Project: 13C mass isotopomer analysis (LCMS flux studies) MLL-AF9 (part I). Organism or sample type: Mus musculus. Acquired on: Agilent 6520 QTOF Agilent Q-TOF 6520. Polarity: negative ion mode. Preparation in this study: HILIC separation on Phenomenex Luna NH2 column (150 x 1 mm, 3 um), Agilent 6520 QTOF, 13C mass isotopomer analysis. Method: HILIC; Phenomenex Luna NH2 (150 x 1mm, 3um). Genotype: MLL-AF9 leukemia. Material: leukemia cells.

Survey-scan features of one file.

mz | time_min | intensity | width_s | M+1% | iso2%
325.032 | 1.19 | 7.5e3 | 77 | - | -
750.544 | 1.49 | 1.9e4 | 29 | 45 | -
449.172 | 1.50 | 1.3e4 | 5 | 30 | 48
700.528 | 1.50 | 1.1e4 | 30 | - | -
345.088 | 1.57 | 9.3e3 | 8 | 19 | 52
274.051 | 1.57 | 6.3e3 | 10 | - | -
388.130 | 1.57 | 6.3e3 | 8 | - | -
247.040 | 1.59 | 2.0e4 | 9 | 13 | 43
232.924 | 1.62 | 2.3e4 | 9 | - | -
258.920 | 1.62 | 1.6e4 | 8 | 20 | 13
208.933 | 1.62 | 1.5e4 | 9 | - | -
172.957 | 1.62 | 1.5e4 | 10 | - | -
154.946 | 1.62 | 7.9e3 | 9 | - | -
286.911 | 1.62 | 7.4e3 | 9 | 17 | 55
616.235 | 1.62 | 7.0e3 | 15 | - | -
210.932 | 1.62 | 6.6e3 | 9 | - | -
217.002 | 1.64 | 1.3e4 | 12 | 9 | -
539.252 | 1.70 | 2.4e4 | 6 | 33 | -
497.251 | 1.72 | 6.9e3 | 11 | 37 | 43
671.267 | 1.82 | 1.7e4 | 15 | 36 | 40
449.172 | 1.84 | 3.3e4 | 23 | 30 | 38
431.304 | 1.84 | 2.2e4 | 13 | 29 | -
695.312 | 1.84 | 1.2e4 | 13 | 38 | -
465.163 | 1.84 | 6.9e3 | 11 | 34 | 22
389.290 | 1.85 | 4.3e5 | 17 | 22 | 5
473.217 | 1.85 | 4.9e4 | 16 | 30 | 7
255.232 | 1.85 | 2.9e4 | 16 | - | -
445.186 | 1.85 | 2.9e4 | 16 | 27 | -
407.256 | 1.85 | 2.0e4 | 16 | 26 | -
409.268 | 1.85 | 1.8e4 | 26 | - | -
413.283 | 1.85 | 1.2e4 | 12 | 31 | -
433.315 | 1.85 | 1.2e4 | 14 | - | -
205.159 | 1.85 | 1.1e4 | 14 | 18 | -
423.141 | 1.85 | 7.7e3 | 28 | 32 | -
415.305 | 1.87 | 1.8e4 | 20 | 28 | -
845.632 | 1.87 | 1.5e4 | 22 | - | -
715.607 | 1.87 | 7.7e3 | 22 | 51 | -
283.263 | 1.89 | 1.8e5 | 19 | 20 | 2
421.143 | 1.89 | 2.1e4 | 26 | - | -
437.289 | 1.89 | 7.3e3 | 16 | 35 | 56
742.539 | 1.90 | 1.1e5 | 16 | 47 | 13
700.528 | 1.90 | 3.4e4 | 15 | 54 | -
60.017 | 1.90 | 1.3e4 | 21 | - | -
564.343 | 1.90 | 1.1e4 | 14 | - | -
869.675 | 1.90 | 9.1e3 | 13 | - | -
766.538 | 1.90 | 6.9e3 | 16 | 53 | -
750.544 | 1.92 | 6.6e4 | 15 | 49 | 14
726.543 | 1.94 | 7.2e3 | 15 | 50 | -
417.321 | 1.97 | 4.1e6 | 21 | 25 | 4
59.014 | 1.97 | 5.5e5 | 21 | - | -
830.626 | 1.97 | 1.2e4 | 13 | 51 | -
445.353 | 1.99 | 4.5e4 | 12 | 31 | 6
600.515 | 1.99 | 9.4e3 | 18 | - | -
806.586 | 2.00 | 2.0e4 | 22 | 48 | 47
652.540 | 2.00 | 1.5e4 | 10 | - | -
847.647 | 2.00 | 1.1e4 | 29 | 77 | -
551.343 | 2.00 | 1.0e4 | 11 | 52 | 27
655.546 | 2.00 | 8.2e3 | 7 | - | -
675.521 | 2.00 | 7.7e3 | 10 | - | -
599.525 | 2.00 | 6.7e3 | 16 | - | -
708.644 | 2.00 | 6.5e3 | 15 | 47 | -
625.505 | 2.00 | 6.4e3 | 7 | - | -
780.570 | 2.00 | 6.3e3 | 23 | 52 | -
611.362 | 2.02 | 1.9e4 | 15 | 54 | 28
692.650 | 2.02 | 7.9e3 | 26 | 55 | -
403.306 | 2.04 | 4.3e4 | 29 | 32 | 12
680.563 | 2.04 | 2.1e4 | 29 | - | -
601.465 | 2.04 | 1.7e4 | 7 | - | -
626.563 | 2.04 | 6.6e3 | 6 | - | -
846.649 | 2.05 | 1.6e4 | 29 | - | -
681.549 | 2.05 | 1.0e4 | 10 | - | -
706.628 | 2.05 | 8.1e3 | 13 | 46 | -
365.245 | 2.07 | 1.4e5 | 30 | 21 | 34
491.343 | 2.07 | 1.7e4 | 10 | 41 | 20
391.274 | 2.07 | 9.5e3 | 7 | - | -
818.623 | 2.07 | 7.9e3 | 29 | - | -
239.059 | 2.07 | 6.9e3 | 16 | 28 | -
603.524 | 2.09 | 3.0e4 | 7 | - | -
165.039 | 2.09 | 8.5e3 | 13 | 18 | -
223.027 | 2.09 | 6.5e3 | 15 | 27 | -
393.276 | 2.10 | 4.2e6 | 17 | 22 | 34
602.527 | 2.10 | 6.8e4 | 16 | - | -
604.526 | 2.10 | 2.7e4 | 15 | - | -
631.505 | 2.10 | 2.3e4 | 18 | 40 | 38
627.477 | 2.12 | 6.4e4 | 10 | 43 | 53
1017.226 | 2.12 | 1.7e4 | 10 | 70 | 51
1015.226 | 2.12 | 1.4e4 | 10 | 99 | -
527.318 | 2.12 | 1.4e4 | 13 | 45 | 54
402.314 | 2.12 | 8.7e3 | 17 | - | -
587.321 | 2.14 | 1.8e4 | 16 | 48 | 58
654.504 | 2.14 | 1.5e4 | 7 | - | -
407.282 | 2.14 | 7.1e3 | 5 | - | -
653.492 | 2.15 | 3.4e4 | 11 | - | -
733.576 | 2.15 | 1.2e4 | 18 | 47 | 46
684.600 | 2.17 | 8.6e4 | 21 | - | -
655.504 | 2.17 | 2.4e4 | 12 | - | -
421.308 | 2.19 | 7.7e4 | 18 | 28 | 37
473.384 | 2.20 | 1.5e4 | 14 | 33 | 9
687.597 | 2.20 | 1.3e4 | 21 | 47 | -
737.340 | 2.20 | 6.8e3 | 18 | 63 | 72
682.591 | 2.22 | 9.6e4 | 19 | 53 | -
449.340 | 2.24 | 9.4e4 | 11 | 28 | 37
685.603 | 2.24 | 3.7e4 | 21 | - | -
658.577 | 2.24 | 3.3e4 | 15 | - | -
955.974 | 2.24 | 3.0e4 | 16 | 19 | 33
996.013 | 2.24 | 8.7e3 | 25 | 24 | -
705.551 | 2.24 | 7.1e3 | 14 | - | -
659.542 | 2.25 | 1.0e5 | 17 | 43 | 46
668.610 | 2.25 | 4.8e4 | 18 | 46 | -
686.606 | 2.25 | 2.6e4 | 21 | - | -
681.539 | 2.25 | 1.0e4 | 6 | - | -
663.529 | 2.25 | 8.5e3 | 17 | - | -
441.133 | 2.27 | 2.9e5 | 7 | 32 | 42
677.549 | 2.27 | 7.2e4 | 16 | 60 | 61
656.575 | 2.27 | 6.8e4 | 14 | - | -
670.620 | 2.27 | 4.2e4 | 17 | 44 | 30
635.483 | 2.27 | 3.2e4 | 7 | 43 | 42
321.075 | 2.27 | 2.5e4 | 8 | 24 | 40
635.210 | 2.27 | 2.4e4 | 9 | 56 | 58
642.592 | 2.27 | 1.9e4 | 20 | 44 | 38
233.155 | 2.27 | 1.9e4 | 4 | - | -
666.599 | 2.27 | 1.3e4 | 24 | - | -
515.152 | 2.27 | 1.3e4 | 9 | 38 | 50
395.094 | 2.27 | 1.1e4 | 6 | - | -
685.435 | 2.27 | 7.6e3 | 6 | 41 | 57
842.631 | 2.27 | 7.2e3 | 18 | - | -
641.573 | 2.27 | 6.8e3 | 23 | - | -
405.156 | 2.29 | 6.8e4 | 8 | 33 | 14
467.314 | 2.29 | 2.2e4 | 21 | 27 | 33
285.098 | 2.29 | 1.9e4 | 8 | 22 | -
425.304 | 2.29 | 1.5e4 | 19 | 27 | 37
599.232 | 2.29 | 1.4e4 | 9 | 47 | 23
479.174 | 2.29 | 7.4e3 | 9 | 34 | -
359.117 | 2.29 | 6.4e3 | 15 | 38 | -
521.108 | 2.30 | 1.9e4 | 6 | - | -
520.111 | 2.30 | 1.4e4 | 5 | - | -
501.099 | 2.30 | 1.2e4 | 5 | 37 | 48
271.153 | 2.30 | 1.0e4 | 4 | - | -
525.144 | 2.30 | 9.3e3 | 5 | 43 | -
465.299 | 2.30 | 8.6e3 | 7 | - | -
530.301 | 2.32 | 4.2e5 | 6 | - | -
532.300 | 2.32 | 1.5e5 | 6 | - | -
556.321 | 2.32 | 8.9e4 | 6 | 29 | -
506.324 | 2.32 | 1.9e4 | 6 | - | -
528.290 | 2.32 | 1.7e4 | 5 | - | -
271.100 | 2.32 | 1.7e4 | 5 | - | -
502.271 | 2.32 | 1.6e4 | 7 | 29 | -
235.180 | 2.32 | 1.5e4 | 4 | - | -
534.308 | 2.32 | 7.8e3 | 6 | - | -
579.337 | 2.32 | 6.5e3 | 4 | - | -
554.344 | 2.34 | 3.4e5 | 5 | 28 | -
582.376 | 2.34 | 1.6e5 | 6 | 30 | 16
480.308 | 2.34 | 1.1e5 | 6 | 26 | 6
580.358 | 2.34 | 6.1e4 | 4 | 33 | -
542.339 | 2.34 | 4.7e4 | 8 | 33 | -
566.380 | 2.34 | 3.4e4 | 6 | 34 | -
255.232 | 2.34 | 2.2e4 | 7 | 19 | -
1053.663 | 2.34 | 1.7e4 | 5 | 59 | 52
1025.640 | 2.34 | 1.6e4 | 6 | 55 | 49
552.330 | 2.34 | 1.3e4 | 4 | 30 | -
492.345 | 2.34 | 1.3e4 | 8 | 30 | -
564.360 | 2.34 | 8.4e3 | 5 | 34 | -
1051.653 | 2.34 | 7.1e3 | 4 | 48 | -
538.350 | 2.34 | 6.4e3 | 4 | - | -
1037.669 | 2.34 | 6.3e3 | 5 | 56 | -
558.331 | 2.35 | 2.2e5 | 8 | 29 | 40
540.365 | 2.35 | 1.2e5 | 6 | 29 | -
466.328 | 2.35 | 5.1e4 | 7 | - | -
508.339 | 2.35 | 4.7e4 | 7 | 28 | 16
1011.655 | 2.35 | 1.1e4 | 6 | 51 | 54
526.319 | 2.35 | 1.0e4 | 6 | - | -
1039.684 | 2.35 | 9.8e3 | 6 | 56 | 49
680.449 | 2.35 | 7.0e3 | 7 | - | -
516.321 | 2.37 | 1.7e5 | 7 | 27 | 36
388.154 | 2.37 | 1.2e4 | 7 | 31 | -
568.392 | 2.39 | 2.0e4 | 6 | - | -
332.058 | 2.39 | 1.6e4 | 7 | 16 | 37
656.405 | 2.39 | 1.2e4 | 11 | 36 | 41
544.348 | 2.40 | 4.8e4 | 7 | - | -
546.350 | 2.40 | 1.6e4 | 6 | 23 | -
494.358 | 2.40 | 9.6e3 | 7 | 33 | -
277.058 | 2.40 | 7.5e3 | 10 | - | -
588.375 | 2.42 | 8.0e3 | 8 | 37 | -
590.362 | 2.44 | 1.3e4 | 7 | 31 | 34
846.643 | 2.44 | 6.7e3 | 33 | - | -
742.538 | 2.45 | 4.6e4 | 27 | 46 | 13
845.626 | 2.50 | 7.4e3 | 55 | - | -
751.547 | 2.52 | 2.3e4 | 87 | - | -
111.019 | 2.54 | 1.0e4 | 15 | 14 | -
770.478 | 2.54 | 6.6e3 | 13 | 44 | 46
421.225 | 2.55 | 2.6e4 | 6 | 26 | -
700.528 | 2.55 | 2.3e4 | 80 | 52 | -
421.306 | 2.55 | 2.2e4 | 13 | 28 | 34
321.209 | 2.57 | 7.0e3 | 6 | 25 | -
445.351 | 2.57 | 6.5e3 | 16 | 29 | -
248.972 | 2.59 | 3.5e4 | 45 | - | -
307.194 | 2.59 | 7.7e3 | 7 | 16 | -
684.437 | 2.62 | 6.6e3 | 18 | - | -
865.503 | 2.64 | 2.2e5 | 8 | 55 | 22
293.178 | 2.64 | 3.2e4 | 7 | 16 | -
